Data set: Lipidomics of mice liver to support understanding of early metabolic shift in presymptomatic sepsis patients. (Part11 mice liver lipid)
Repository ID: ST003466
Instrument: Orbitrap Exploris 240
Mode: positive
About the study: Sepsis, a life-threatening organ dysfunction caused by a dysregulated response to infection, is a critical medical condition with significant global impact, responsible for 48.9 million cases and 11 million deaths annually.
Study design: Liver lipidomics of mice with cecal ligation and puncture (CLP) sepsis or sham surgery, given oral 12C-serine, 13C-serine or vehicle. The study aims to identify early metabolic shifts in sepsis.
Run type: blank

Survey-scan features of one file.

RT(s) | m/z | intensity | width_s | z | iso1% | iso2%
1027 | 803.590 | 1.0e5 | 7 | - | - | -
1027 | 464.431 | 4.9e4 | 11 | - | - | -
1028 | 535.335 | 7.7e4 | 16 | - | - | -
1028 | 933.693 | 7.2e4 | 16 | - | - | -
1028 | 1024.621 | 5.8e4 | 23 | - | - | -
1028 | 587.868 | 5.8e4 | 5 | - | - | -
1028 | 825.604 | 5.4e4 | 6 | - | - | -
1028 | 705.520 | 5.1e4 | 10 | - | - | -
1028 | 1159.357 | 5.3e4 | 4 | - | - | -
1029 | 753.562 | 9.5e4 | 47 | - | - | -
1029 | 875.318 | 8.6e4 | 16 | - | - | -
1029 | 914.680 | 7.5e4 | 19 | - | - | -
1029 | 363.311 | 6.6e4 | 59 | - | - | -
1029 | 759.673 | 6.4e4 | 14 | - | - | -
1029 | 796.744 | 4.8e4 | 4 | - | - | -
1029 | 659.514 | 4.7e4 | 16 | - | - | -
1030 | 728.535 | 7.5e4 | 13 | - | - | -
1030 | 864.635 | 5.4e4 | 5 | - | - | -
1030 | 755.220 | 5.9e4 | 11 | 3 | 98 | -
1030 | 408.919 | 5.8e4 | 31 | - | - | -
1030 | 603.452 | 4.9e4 | 5 | - | - | -
1031 | 631.393 | 6.1e4 | 53 | - | - | -
1031 | 273.167 | 4.7e4 | 12 | - | - | -
1032 | 673.494 | 7.3e4 | 9 | - | - | -
1032 | 787.077 | 5.5e4 | 9 | - | - | -
1032 | 710.519 | 5.4e4 | 8 | - | - | -
1032 | 1041.633 | 5.1e4 | 8 | - | - | -
1032 | 500.321 | 4.9e4 | 21 | - | - | -
1032 | 862.623 | 4.7e4 | 3 | - | - | -
1032 | 906.849 | 9.0e4 | 5 | 1 | 78 | -
1032 | 927.688 | 7.2e4 | 74 | - | - | -
1032 | 923.884 | 7.0e4 | 3 | - | - | -
1032 | 775.066 | 6.6e4 | 11 | 2 | 116 | -
1032 | 731.036 | 6.3e4 | 22 | - | - | -
1032 | 469.295 | 5.2e4 | 11 | - | - | -
1032 | 709.022 | 5.0e4 | 6 | - | - | -
1032 | 758.057 | 4.7e4 | 6 | - | - | -
1033 | 901.762 | 1.4e5 | 5 | 1 | 58 | -
1033 | 909.865 | 6.7e4 | 4 | - | - | -
1033 | 794.581 | 6.2e4 | 9 | - | - | -
1033 | 852.801 | 5.8e4 | 7 | - | - | -
1033 | 732.446 | 5.7e4 | 9 | - | - | -
1033 | 675.508 | 5.5e4 | 20 | - | - | -
1033 | 516.374 | 5.2e4 | 20 | - | - | -
1033 | 601.374 | 4.7e4 | 6 | - | - | -
1033 | 513.322 | 8.0e4 | 39 | - | - | -
1033 | 267.132 | 4.8e4 | 13 | - | - | -
1033 | 1063.784 | 4.7e4 | 15 | - | - | -
1034 | 760.549 | 8.6e4 | 14 | - | - | -
1034 | 768.563 | 8.4e4 | 7 | - | - | -
1034 | 821.604 | 6.7e4 | 5 | - | - | -
1034 | 848.628 | 5.9e4 | 19 | - | - | -
1035 | 663.166 | 6.7e4 | 11 | - | - | -
1035 | 819.594 | 6.7e4 | 18 | - | - | -
1035 | 830.609 | 5.6e4 | 7 | - | - | -
1035 | 587.868 | 5.0e4 | 15 | - | - | -
1035 | 1130.334 | 5.0e4 | 15 | - | - | -
1035 | 834.615 | 6.4e4 | 21 | - | - | -
1035 | 1034.823 | 4.9e4 | 7 | - | - | -
1037 | 769.563 | 5.9e4 | 9 | - | - | -
1037 | 821.112 | 5.1e4 | 7 | - | - | -
1037 | 537.536 | 5.0e4 | 11 | - | - | -
1037 | 288.290 | 4.6e4 | 5 | - | - | -
1037 | 543.842 | 6.4e4 | 18 | - | - | -
1037 | 1076.763 | 4.9e4 | 5 | - | - | -
1037 | 910.666 | 4.9e4 | 9 | - | - | -
1038 | 777.575 | 9.8e4 | 38 | - | - | -
1038 | 895.334 | 6.5e4 | 11 | - | - | -
1038 | 934.029 | 6.0e4 | 6 | - | - | -
1038 | 300.202 | 5.7e4 | 3 | - | - | -
1038 | 557.446 | 5.7e4 | 43 | - | - | -
1038 | 825.606 | 4.7e4 | 5 | - | - | -
1039 | 876.531 | 7.1e4 | 40 | - | - | -
1039 | 573.360 | 6.5e4 | 77 | - | - | -
1039 | 894.663 | 6.0e4 | 16 | - | - | -
1039 | 899.804 | 5.5e4 | 5 | 1 | 80 | -
1039 | 723.582 | 5.3e4 | 24 | - | - | -
1039 | 699.516 | 4.9e4 | 6 | - | - | -
1039 | 972.388 | 4.9e4 | 7 | - | - | -
1039 | 559.425 | 4.8e4 | 9 | - | - | -
1039 | 894.848 | 1.3e5 | 8 | 1 | 50 | -
1039 | 624.138 | 7.5e4 | 94 | - | - | -
1039 | 840.623 | 6.7e4 | 16 | - | - | -
1039 | 705.520 | 6.6e4 | 13 | - | - | -
1039 | 743.678 | 6.4e4 | 5 | - | - | -
1039 | 983.715 | 5.9e4 | 30 | - | - | -
1039 | 767.065 | 5.1e4 | 5 | - | - | -
1039 | 849.628 | 5.0e4 | 3 | - | - | -
1039 | 578.939 | 4.9e4 | 5 | - | - | -
1039 | 718.530 | 4.8e4 | 7 | - | - | -
1040 | 1071.792 | 6.4e4 | 42 | - | - | -
1040 | 726.532 | 4.8e4 | 6 | - | - | -
1041 | 818.278 | 6.5e4 | 7 | - | - | -
1041 | 818.100 | 6.7e4 | 5 | - | - | -
1042 | 695.521 | 7.1e4 | 16 | - | - | -
1042 | 766.561 | 6.8e4 | 12 | - | - | -
1042 | 789.246 | 6.2e4 | 5 | 3 | 155 | -
1042 | 815.598 | 5.1e4 | 5 | - | - | -
1042 | 340.931 | 4.8e4 | 11 | - | - | -
1043 | 820.605 | 8.9e4 | 7 | - | - | -
1043 | 585.109 | 5.7e4 | 6 | 3 | 106 | -
1043 | 991.734 | 5.2e4 | 4 | - | - | -
1043 | 793.578 | 5.1e4 | 5 | - | - | -
1043 | 494.442 | 4.7e4 | 5 | - | - | -
1043 | 806.094 | 5.5e4 | 6 | 2 | 141 | -
1043 | 615.454 | 5.4e4 | 12 | - | - | -
1043 | 673.493 | 4.9e4 | 6 | - | - | -
1044 | 714.526 | 7.5e4 | 5 | - | - | -
1044 | 789.079 | 5.2e4 | 12 | - | - | -
1045 | 767.563 | 7.7e4 | 7 | - | - | -
1045 | 710.520 | 7.7e4 | 9 | - | - | -
1045 | 876.639 | 6.7e4 | 5 | - | - | -
1045 | 953.376 | 6.3e4 | 22 | - | - | -
1045 | 1021.701 | 4.7e4 | 14 | - | - | -
1045 | 1048.802 | 6.3e4 | 25 | - | - | -
1045 | 551.345 | 5.9e4 | 14 | - | - | -
1045 | 675.508 | 5.1e4 | 6 | - | - | -
1045 | 1024.620 | 5.0e4 | 11 | - | - | -
1045 | 864.632 | 4.7e4 | 5 | - | - | -
1046 | 929.794 | 1.0e5 | 4 | 1 | 60 | -
1046 | 321.264 | 7.4e4 | 256 | - | - | -
1046 | 541.450 | 5.5e4 | 13 | - | - | -
1046 | 757.557 | 5.3e4 | 3 | - | - | -
1046 | 765.226 | 5.2e4 | 11 | - | - | -
1046 | 719.535 | 5.2e4 | 16 | - | - | -
1046 | 477.302 | 5.2e4 | 23 | - | - | -
1046 | 732.447 | 4.6e4 | 7 | - | - | -
1047 | 950.910 | 9.5e4 | 14 | 1 | 57 | -
1047 | 691.506 | 8.7e4 | 16 | - | - | -
1047 | 534.284 | 6.1e4 | 24 | - | - | -
1047 | 301.148 | 5.5e4 | 16 | - | - | -
1047 | 692.837 | 5.5e4 | 3 | - | - | -
1047 | 776.234 | 5.3e4 | 28 | - | - | -
1047 | 964.926 | 2.0e5 | 5 | 1 | 71 | -
1047 | 913.820 | 1.8e5 | 5 | 1 | 57 | -
1047 | 785.578 | 8.7e4 | 5 | - | - | -
1047 | 777.235 | 8.0e4 | 45 | - | - | -
1047 | 801.587 | 7.8e4 | 18 | - | - | -
1047 | 535.335 | 6.7e4 | 14 | - | - | -
1047 | 823.604 | 6.5e4 | 6 | - | - | -
1047 | 728.535 | 6.3e4 | 5 | - | - | -
1047 | 775.688 | 6.2e4 | 5 | - | - | -
1047 | 745.879 | 5.9e4 | 10 | - | - | -
1047 | 267.132 | 4.8e4 | 13 | - | - | -
1048 | 972.723 | 7.4e4 | 4 | - | - | -
1048 | 933.694 | 7.4e4 | 18 | - | - | -
1048 | 934.879 | 7.3e4 | 9 | - | - | -
1048 | 695.519 | 6.1e4 | 7 | - | - | -
1048 | 469.296 | 6.0e4 | 7 | - | - | -
1048 | 413.266 | 5.6e4 | 39 | - | - | -
1049 | 794.081 | 5.6e4 | 5 | - | - | -
1049 | 796.582 | 7.9e4 | 36 | - | - | -
1049 | 786.575 | 6.8e4 | 12 | - | - | -
1049 | 717.520 | 5.5e4 | 4 | - | - | -
1049 | 733.801 | 4.7e4 | 5 | - | - | -
1049 | 573.853 | 4.7e4 | 7 | - | - | -
1050 | 993.741 | 6.7e4 | 17 | - | - | -
1050 | 779.581 | 6.6e4 | 13 | - | - | -
1050 | 673.492 | 5.7e4 | 4 | - | - | -
1050 | 1130.334 | 5.6e4 | 11 | - | - | -
1050 | 824.604 | 5.0e4 | 11 | - | - | -
1051 | 746.561 | 6.7e4 | 14 | - | - | -
1051 | 279.159 | 4.7e4 | 30 | - | - | -
1051 | 718.531 | 9.6e4 | 9 | - | - | -
1051 | 848.627 | 6.0e4 | 6 | - | - | -
1051 | 585.109 | 5.6e4 | 5 | - | - | -
1052 | 803.589 | 9.1e4 | 20 | - | - | -
1052 | 741.547 | 7.9e4 | 11 | - | - | -
1052 | 906.668 | 6.1e4 | 5 | - | - | -
1052 | 559.425 | 5.6e4 | 16 | - | - | -
1052 | 796.743 | 5.3e4 | 12 | - | - | -
1052 | 408.919 | 4.9e4 | 11 | - | - | -
1053 | 922.880 | 1.2e5 | 8 | 1 | 69 | -
1053 | 1014.753 | 6.6e4 | 16 | - | - | -
1053 | 661.248 | 5.9e4 | 9 | - | - | -
1053 | 830.611 | 5.9e4 | 7 | - | - | -
1053 | 1072.793 | 5.6e4 | 5 | - | - | -
1053 | 579.361 | 5.2e4 | 14 | - | - | -
1053 | 978.941 | 1.1e5 | 8 | 1 | 64 | -
1053 | 835.616 | 7.4e4 | 26 | - | - | -
1053 | 623.804 | 7.3e4 | 47 | - | - | -
1053 | 760.058 | 7.0e4 | 9 | - | - | -
1053 | 1042.770 | 6.9e4 | 56 | - | - | -
1053 | 927.835 | 6.6e4 | 7 | - | - | -
1053 | 731.036 | 6.5e4 | 5 | - | - | -
1053 | 1076.763 | 6.2e4 | 42 | - | - | -
1053 | 464.431 | 5.0e4 | 19 | - | - | -
1053 | 615.454 | 4.7e4 | 8 | - | - | -
1054 | 447.346 | 6.7e4 | 92 | - | - | -
1054 | 745.878 | 6.1e4 | 6 | - | - | -
1054 | 634.876 | 4.9e4 | 12 | - | - | -
1055 | 663.166 | 7.2e4 | 13 | - | - | -
1055 | 568.348 | 4.9e4 | 5 | - | - | -
1055 | 806.595 | 9.8e4 | 8 | - | - | -
1055 | 953.042 | 6.6e4 | 13 | - | - | -
1055 | 617.385 | 5.5e4 | 5 | - | - | -
1056 | 775.565 | 8.2e4 | 16 | - | - | -
1056 | 769.897 | 6.5e4 | 8 | - | - | -
1056 | 934.029 | 4.9e4 | 3 | - | - | -
1056 | 837.624 | 4.9e4 | 5 | - | - | -
